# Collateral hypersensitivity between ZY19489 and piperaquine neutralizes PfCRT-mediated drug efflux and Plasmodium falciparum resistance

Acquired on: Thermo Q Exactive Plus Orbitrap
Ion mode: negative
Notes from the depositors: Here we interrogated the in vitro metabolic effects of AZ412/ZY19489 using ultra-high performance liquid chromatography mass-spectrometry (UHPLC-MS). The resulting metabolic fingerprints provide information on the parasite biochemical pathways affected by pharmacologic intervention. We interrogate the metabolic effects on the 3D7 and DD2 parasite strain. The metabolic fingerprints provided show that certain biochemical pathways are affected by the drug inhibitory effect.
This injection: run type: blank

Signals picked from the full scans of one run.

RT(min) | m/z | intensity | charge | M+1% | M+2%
0.22 | 87.046 | 6.3e4 | - | - | -
0.31 | 87.046 | 4.5e4 | - | - | -
0.46 | 87.044 | 5.3e4 | - | - | -
0.83 | 248.187 | 1.3e5 | - | - | -
0.84 | 308.209 | 3.9e5 | - | - | -
0.87 | 300.128 | 5.0e4 | - | - | -
0.89 | 201.026 | 1.3e5 | 1 | 11 | -
0.91 | 284.991 | 7.7e4 | - | - | -
0.93 | 299.007 | 2.4e5 | 1 | 10 | -
0.93 | 381.010 | 6.4e4 | - | - | -
0.94 | 209.005 | 1.3e5 | - | - | -
0.96 | 127.002 | 2.4e5 | - | - | -
0.96 | 291.008 | 8.8e4 | - | - | -
0.96 | 387.027 | 5.2e4 | - | - | -
0.97 | 305.024 | 2.0e5 | - | - | -
0.98 | 156.991 | 2.4e5 | - | - | -
0.98 | 169.049 | 1.2e5 | - | - | -
1.08 | 250.166 | 1.6e5 | - | - | -
1.17 | 300.128 | 6.2e4 | - | - | -
1.37 | 219.046 | 6.5e4 | - | - | -
1.37 | 256.104 | 5.7e4 | - | - | -
1.38 | 217.049 | 2.0e5 | - | - | -
1.38 | 244.068 | 1.7e5 | - | - | -
1.38 | 363.152 | 5.6e4 | - | - | -
1.39 | 371.138 | 1.4e5 | 1 | 13 | -
1.39 | 271.104 | 5.2e4 | - | - | -
1.40 | 323.097 | 8.2e4 | - | - | -
1.41 | 207.068 | 4.7e4 | - | - | -
1.46 | 151.061 | 1.1e5 | - | - | -
1.50 | 209.067 | 2.5e5 | 1 | 8 | -
1.50 | 199.038 | 5.8e4 | - | - | -
1.50 | 171.043 | 4.9e4 | - | - | -
1.51 | 100.934 | 8.1e4 | - | - | -
1.52 | 165.077 | 1.3e5 | - | - | -
1.52 | 130.944 | 9.9e4 | - | - | -
1.53 | 225.098 | 1.8e5 | 1 | 10 | -
1.63 | 249.979 | 8.6e4 | - | - | -
1.63 | 300.128 | 7.0e4 | - | - | -
1.63 | 119.035 | 6.8e4 | - | - | -
1.64 | 160.936 | 3.0e5 | - | - | -
